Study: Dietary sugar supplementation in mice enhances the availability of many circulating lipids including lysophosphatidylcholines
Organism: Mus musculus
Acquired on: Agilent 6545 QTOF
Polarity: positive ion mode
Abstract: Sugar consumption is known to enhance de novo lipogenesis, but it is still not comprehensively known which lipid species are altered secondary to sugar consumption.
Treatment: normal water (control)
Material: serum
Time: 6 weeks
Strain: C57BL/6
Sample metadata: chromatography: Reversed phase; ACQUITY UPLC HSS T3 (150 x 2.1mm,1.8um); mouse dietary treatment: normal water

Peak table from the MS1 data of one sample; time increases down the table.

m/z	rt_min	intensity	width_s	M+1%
254.2	2.06	3.8e2	5	-
572.4	2.07	4.1e2	8	-
557.4	2.07	2.5e2	4	-
876.5	2.08	3.6e2	10	-
513.3	2.08	3.3e2	5	-
303.2	2.09	3.5e2	6	-
588.8	2.09	2.8e2	4	-
247.2	2.11	8.1e2	6	-
253.2	2.11	6.5e2	7	-
267.2	2.11	4.1e2	8	-
386.3	2.11	3.4e2	4	-
357.2	2.12	5.9e2	7	-
275.3	2.13	5.2e2	6	-
469.3	2.13	4.0e2	10	-
157.1	2.13	3.3e2	6	-
412.9	2.14	3.3e2	8	-
788.5	2.15	6.2e2	10	-
237.2	2.15	3.9e2	5	-
446.3	2.15	3.7e2	4	-
401.2	2.15	3.2e2	6	-
390.9	2.17	2.9e2	4	-
368.3	2.18	4.8e2	7	-
832.5	2.18	4.4e2	13	-
385.2	2.18	3.4e2	7	-
514.4	2.20	6.6e2	9	-
237.2	2.20	4.3e2	7	-
744.5	2.20	7.0e2	11	-
630.4	2.20	6.0e2	8	-
700.4	2.20	5.7e2	11	-
230.2	2.21	3.7e2	8	-
588.8	2.21	3.1e2	4	-
251.2	2.22	2.4e2	4	-
255.2	2.23	5.2e2	7	-
515.4	2.23	3.0e2	3	-
760.5	2.23	2.7e2	5	-
484.3	2.24	1.5e3	8	-
612.4	2.24	4.4e2	10	-
269.2	2.25	6.9e2	9	-
804.5	2.25	5.1e2	14	-
440.3	2.25	3.2e2	5	-
158.2	2.25	2.8e2	4	-
415.2	2.25	1.3e3	7	-
502.3	2.25	1.3e3	7	29
389.3	2.25	5.9e2	9	-
1320.7	2.25	5.4e2	134	-
317.2	2.25	4.3e2	6	-
390.9	2.25	3.4e2	9	-
485.4	2.26	4.7e2	8	-
446.0	2.26	4.5e2	15	-
656.4	2.27	5.5e2	10	-
668.5	2.27	4.0e2	5	-
568.3	2.29	3.7e2	6	-
892.5	2.29	2.9e2	3	-
240.2	2.29	1.5e3	6	-
1474.7	2.29	5.3e2	65	-
716.4	2.29	3.4e2	6	-
483.6	2.30	6.5e2	27	-
320.2	2.30	3.8e2	2	-
1452.7	2.31	3.0e2	12	-
498.8	2.32	1.2e3	6	-
484.4	2.32	6.1e2	6	-
225.2	2.33	1.3e3	6	-
499.3	2.33	7.1e2	6	-
996.6	2.33	3.9e2	5	-
323.2	2.33	2.9e2	4	-
484.0	2.34	5.3e2	13	-
254.3	2.34	4.8e2	6	-
484.4	2.34	4.3e2	5	-
307.2	2.34	3.7e2	3	-
1342.7	2.34	2.7e2	3	-
267.2	2.34	6.9e2	9	-
521.3	2.34	3.2e2	5	-
412.9	2.34	2.9e2	5	-
272.3	2.35	1.2e3	4	-
668.0	2.35	3.8e2	16	-
251.2	2.35	2.9e2	5	-
725.0	2.36	6.7e2	16	-
302.2	2.36	6.6e2	8	-
760.5	2.36	3.4e2	4	-
214.9	2.36	2.4e2	4	-
268.1	2.37	5.3e2	6	-
272.3	2.38	9.8e2	3	-
236.2	2.38	4.8e2	5	-
725.5	2.39	4.5e2	20	-
588.8	2.39	3.3e2	12	-
425.1	2.39	2.9e2	5	-
445.6	2.40	6.6e2	8	-
409.2	2.41	1.8e3	8	25
572.4	2.41	4.6e2	9	-
313.2	2.43	3.5e2	5	-
880.8	2.44	2.9e2	9	-
616.5	2.45	1.5e3	9	-
542.4	2.46	9.6e2	9	-
331.1	2.46	8.4e2	8	-
395.1	2.46	3.4e2	5	-
457.3	2.47	4.7e2	6	-
369.2	2.48	1.2e3	8	29
617.5	2.48	6.1e2	8	-
444.3	2.48	3.1e2	4	-
379.2	2.49	1.6e3	7	25
313.2	2.49	1.2e3	8	-
431.2	2.49	9.4e2	8	-
404.2	2.49	3.5e2	5	-
470.3	2.49	3.6e2	6	-
543.4	2.49	3.3e2	2	-
393.8	2.50	1.1e3	6	-
455.4	2.50	5.5e2	8	-
386.2	2.50	4.7e2	6	-
441.4	2.50	4.7e2	6	-
469.4	2.50	4.1e2	5	-
786.5	2.51	6.0e2	8	-
394.8	2.51	5.0e2	5	-
394.3	2.51	4.5e2	7	-
456.3	2.52	1.1e3	8	-
279.2	2.52	4.9e2	23	-
370.3	2.54	5.3e2	3	-
716.4	2.54	3.4e2	11	-
298.2	2.54	2.7e2	4	-
788.5	2.54	2.3e2	5	-
269.2	2.54	3.9e2	6	-
748.8	2.55	1.3e3	103	-
251.1	2.56	6.2e2	8	-
405.1	2.57	5.3e2	6	-
1452.7	2.57	3.2e2	5	-
251.2	2.58	1.0e3	7	-
297.2	2.58	8.6e2	15	-
473.4	2.58	6.6e2	9	-
186.2	2.59	5.2e2	5	-
410.2	2.59	2.9e2	3	-
370.3	2.59	8.3e2	6	-
313.2	2.59	3.2e2	4	-
487.4	2.60	1.1e3	9	33
295.2	2.60	8.7e2	8	-
323.1	2.60	7.4e2	6	-
566.8	2.60	3.9e2	6	-
334.3	2.61	6.2e2	11	-
588.8	2.61	4.1e2	7	-
231.2	2.63	1.7e3	5	-
1342.7	2.66	2.7e2	8	-
382.3	2.67	4.9e2	10	-
335.2	2.67	4.2e2	31	-
528.9	2.68	8.7e2	116	-
675.5	2.68	3.3e2	7	-
282.3	2.68	7.1e2	35	-
630.4	2.68	3.8e2	8	-
231.3	2.71	6.2e2	5	-
403.3	2.71	3.6e2	5	-
674.5	2.72	9.7e2	9	-
440.9	2.72	4.4e2	76	-
1166.7	2.73	3.2e2	5	-
1496.6	2.74	4.6e2	112	-
804.5	2.74	3.2e2	17	-
313.1	2.75	8.3e2	8	-
600.4	2.75	7.6e2	9	-
219.1	2.76	6.0e2	21	-
471.3	2.76	5.7e2	9	-
1144.7	2.76	5.2e2	109	-
214.9	2.76	3.6e2	16	-
484.4	2.76	2.7e2	7	-
760.5	2.77	3.8e2	9	-
299.2	2.78	4.5e2	6	-
396.3	2.78	4.0e2	5	-
483.6	2.78	3.0e2	4	-
413.2	2.78	3.9e2	6	-
924.8	2.79	9.9e2	87	-
386.2	2.80	7.8e2	7	-
566.8	2.80	2.6e2	2	-
323.1	2.83	8.7e2	8	-
251.1	2.83	9.1e2	7	-
328.1	2.84	5.7e2	7	-
410.2	2.84	4.9e2	7	-
492.3	2.85	4.2e2	6	-
412.9	2.87	3.0e2	5	-
302.3	2.88	7.7e2	7	-
278.2	2.93	9.7e2	7	-
449.1	2.93	5.9e2	9	-
606.3	2.93	3.4e2	5	-
277.2	2.94	6.1e2	24	-
631.4	2.94	2.7e2	3	-
522.2	2.95	4.7e2	8	-
588.8	2.96	3.0e2	2	-
592.3	2.97	5.9e2	7	-
848.5	2.97	3.6e2	6	-
1100.8	2.98	7.2e2	121	-
726.8	2.99	1.2e3	141	-
565.9	2.99	5.5e2	13	-
625.4	2.99	4.3e2	4	-
492.3	2.99	2.7e2	2	-
566.3	3.00	6.4e2	7	-
412.9	3.00	3.2e2	14	-
609.4	3.01	4.5e2	9	-
468.3	3.01	4.2e2	5	-
502.4	3.02	6.9e2	14	-
390.9	3.02	4.3e2	8	-
529.4	3.02	3.5e2	22	-
488.4	3.03	4.6e2	11	-
1254.7	3.03	2.8e2	6	-
609.9	3.04	3.9e2	8	-
565.4	3.05	5.8e2	13	-
704.9	3.05	5.2e2	139	-
603.4	3.05	5.0e2	7	-
487.4	3.06	1.3e3	7	-
732.5	3.06	5.8e2	12	47
288.3	3.06	3.9e2	4	-
764.8	3.06	2.7e2	4	-
515.4	3.07	1.2e3	8	44
581.4	3.07	4.9e2	11	-
587.9	3.07	4.0e2	5	-
219.2	3.08	6.5e2	4	-
258.3	3.08	4.7e2	9	-
515.4	3.09	1.1e3	5	46
486.3	3.09	1.0e3	7	-
399.2	3.09	9.7e2	8	-
264.2	3.10	1.1e3	5	-
543.8	3.10	4.3e2	9	-
658.5	3.10	3.8e2	11	-
334.2	3.11	1.1e3	6	-
559.4	3.11	5.3e2	9	-
501.4	3.12	1.8e3	4	-
245.2	3.12	1.3e3	6	26
500.3	3.12	8.4e2	7	-
336.2	3.12	3.9e2	5	-
416.2	3.12	2.9e2	5	-
214.9	3.13	3.0e2	6	-
521.3	3.14	6.0e2	15	-
640.4	3.15	7.8e2	6	-
515.9	3.15	3.9e2	9	-
521.8	3.15	3.2e2	7	-
537.9	3.16	3.2e2	7	-
980.6	3.17	4.9e2	14	-
640.9	3.17	4.9e2	9	-
537.4	3.17	4.6e2	10	-
268.3	3.17	3.8e2	7	-
390.9	3.17	3.5e2	13	-
1024.6	3.17	3.1e2	8	-
371.3	3.19	9.2e2	7	34
499.3	3.19	5.9e2	14	-
499.8	3.19	3.5e2	4	-
331.2	3.21	7.2e2	7	-
937.6	3.21	3.7e2	7	-
477.3	3.22	4.1e2	8	-
924.8	3.23	8.4e2	2	-
892.5	3.23	7.5e2	14	-
936.6	3.23	6.0e2	12	-
588.8	3.23	3.6e2	16	-
471.3	3.24	5.0e2	9	-
1078.8	3.25	5.5e2	189	-
437.4	3.25	4.1e2	6	-
567.4	3.26	5.8e2	7	-
990.7	3.26	3.0e2	7	-
493.4	3.27	5.2e2	12	-
449.3	3.27	3.9e2	10	-
880.7	3.27	3.5e2	12	-
519.3	3.28	1.6e3	8	-
528.4	3.28	2.5e2	3	-
893.5	3.29	4.7e2	14	-
592.3	3.29	3.6e2	7	-
880.8	3.29	2.8e2	3	-
520.3	3.31	3.0e2	7	-
924.8	3.31	7.9e2	4	-
277.2	3.31	3.9e2	3	-
572.9	3.33	1.7e3	355	-
848.5	3.35	9.0e2	13	55
256.3	3.35	6.8e2	10	-
287.3	3.36	4.4e2	10	-
836.6	3.36	4.8e2	10	-
253.2	3.37	3.9e2	6	-
242.9	3.38	4.8e2	23	-
924.8	3.39	9.8e2	92	-
297.2	3.39	2.8e2	3	-
748.8	3.40	1.2e3	16	-
804.5	3.40	9.4e2	13	59
484.4	3.40	2.9e2	4	-
792.6	3.41	6.4e2	9	-
258.3	3.41	4.4e2	10	-
588.8	3.41	3.8e2	8	-
529.4	3.41	3.6e2	6	-
946.8	3.43	8.9e2	317	-
284.3	3.43	8.9e2	9	-
761.5	3.45	5.0e2	14	-
790.6	3.45	3.8e2	7	-
535.8	3.45	3.3e2	6	-
184.1	3.46	1.1e3	8	-
535.3	3.46	5.7e2	8	-
470.3	3.46	4.2e2	6	-
386.2	3.47	5.1e2	7	-
313.1	3.47	4.0e2	7	-
483.4	3.47	3.9e2	7	-
1474.7	3.48	4.0e2	31	-
300.3	3.48	4.0e2	8	-
760.5	3.49	8.6e2	13	-
749.5	3.49	3.3e2	7	-
716.4	3.50	8.1e2	12	-
456.3	3.50	5.1e2	10	-
398.3	3.51	5.7e2	11	-
200.2	3.51	4.8e2	4	-
717.4	3.52	3.5e2	8	-
1342.7	3.54	2.6e2	4	-
764.8	3.55	2.6e2	3	-
704.5	3.56	9.3e2	10	-
1276.7	3.56	5.7e2	143	-
672.4	3.56	5.3e2	16	65
588.8	3.56	3.4e2	4	-
550.9	3.56	1.8e3	190	-
1452.7	3.56	2.4e2	4	-
440.9	3.57	4.9e2	42	-
705.5	3.58	3.5e2	10	-
253.2	3.59	9.3e2	11	-
1298.7	3.59	6.4e2	118	-
902.8	3.59	6.3e2	128	-
512.3	3.60	5.7e2	7	-
293.2	3.61	3.4e2	9	-
660.5	3.61	1.2e3	10	39
484.4	3.61	2.9e2	6	-
304.2	3.62	4.7e2	7	-
297.3	3.62	3.2e2	5	-
412.9	3.62	3.2e2	9	-
286.3	3.63	1.3e3	10	-
748.8	3.63	1.0e3	2	-
315.3	3.63	8.9e2	10	-
501.4	3.64	1.4e3	16	-
482.3	3.65	3.4e2	3	-
296.3	3.66	1.1e3	10	-
301.2	3.66	3.3e2	8	-
766.3	3.67	3.4e2	6	-
590.3	3.68	9.0e2	6	-
616.5	3.69	1.8e3	6	35
226.3	3.69	5.3e2	8	-
628.4	3.69	3.9e2	13	-
578.3	3.69	3.4e2	6	-
530.4	3.71	3.6e2	16	-
542.3	3.71	3.4e2	6	-
1452.7	3.71	3.2e2	2	-
284.3	3.72	7.0e2	7	-
880.8	3.72	2.8e2	3	-
620.4	3.74	4.0e2	8	-
588.8	3.74	3.1e2	9	-
185.1	3.75	3.3e2	6	-
804.5	3.75	3.0e2	2	-
242.9	3.75	3.7e2	11	-
362.3	3.79	8.6e2	13	-
502.4	3.80	3.9e2	3	-
511.4	3.80	3.8e2	3	-
448.3	3.80	3.5e2	7	-
576.4	3.80	4.6e2	9	-
614.2	3.81	4.5e2	5	-
1474.7	3.81	3.5e2	14	-
532.4	3.82	4.2e2	8	-
175.1	3.83	6.1e2	7	-
763.3	3.83	4.7e2	8	-
240.3	3.83	3.6e2	2	-
804.5	3.85	3.6e2	20	-
749.3	3.85	4.3e2	10	-
567.3	3.87	2.7e2	5	-
424.3	3.88	1.2e3	10	37
617.4	3.88	8.0e2	6	38
265.3	3.88	6.4e2	9	-
742.3	3.88	3.6e2	8	-
760.5	3.88	3.6e2	13	-
467.4	3.89	5.6e2	8	-
756.4	3.89	3.9e2	8	-
566.3	3.90	8.9e2	7	-
743.4	3.91	3.0e2	4	-
478.3	3.92	4.7e2	6	-
486.4	3.92	3.6e2	5	-
562.4	3.93	6.2e2	24	-
655.3	3.94	1.4e3	11	41
488.4	3.94	5.7e2	6	-
742.4	3.94	5.6e2	10	-
412.9	3.95	3.5e2	9	-
588.8	3.95	2.9e2	4	-
1496.6	3.95	2.7e2	2	-
283.2	3.99	3.4e2	6	-
423.3	3.99	1.0e3	9	-
482.3	4.00	1.4e3	8	36
718.3	4.01	1.1e3	7	39
214.9	4.01	3.5e2	3	-
444.3	4.02	3.8e2	6	-
494.3	4.03	2.8e2	3	-
258.3	4.04	6.0e2	22	-
466.4	4.04	4.1e2	2	-
502.3	4.04	6.0e2	5	-
524.4	4.04	4.4e2	8	-
379.3	4.05	1.5e3	9	-
372.3	4.05	4.9e2	4	-
239.1	4.05	3.3e2	7	-
401.3	4.06	5.0e2	8	-
412.9	4.09	3.4e2	4	-
760.5	4.10	3.6e2	5	-
474.1	4.11	6.9e2	8	-
476.1	4.11	4.5e2	5	-
422.4	4.12	5.7e2	9	-
357.3	4.14	3.8e2	7	-
195.1	4.14	3.0e2	4	-
352.3	4.14	1.7e3	8	30
303.2	4.17	4.4e2	7	-
447.2	4.17	4.3e2	8	-
534.3	4.19	3.8e2	7	-
151.1	4.19	3.3e2	5	-
716.4	4.21	3.8e2	12	-
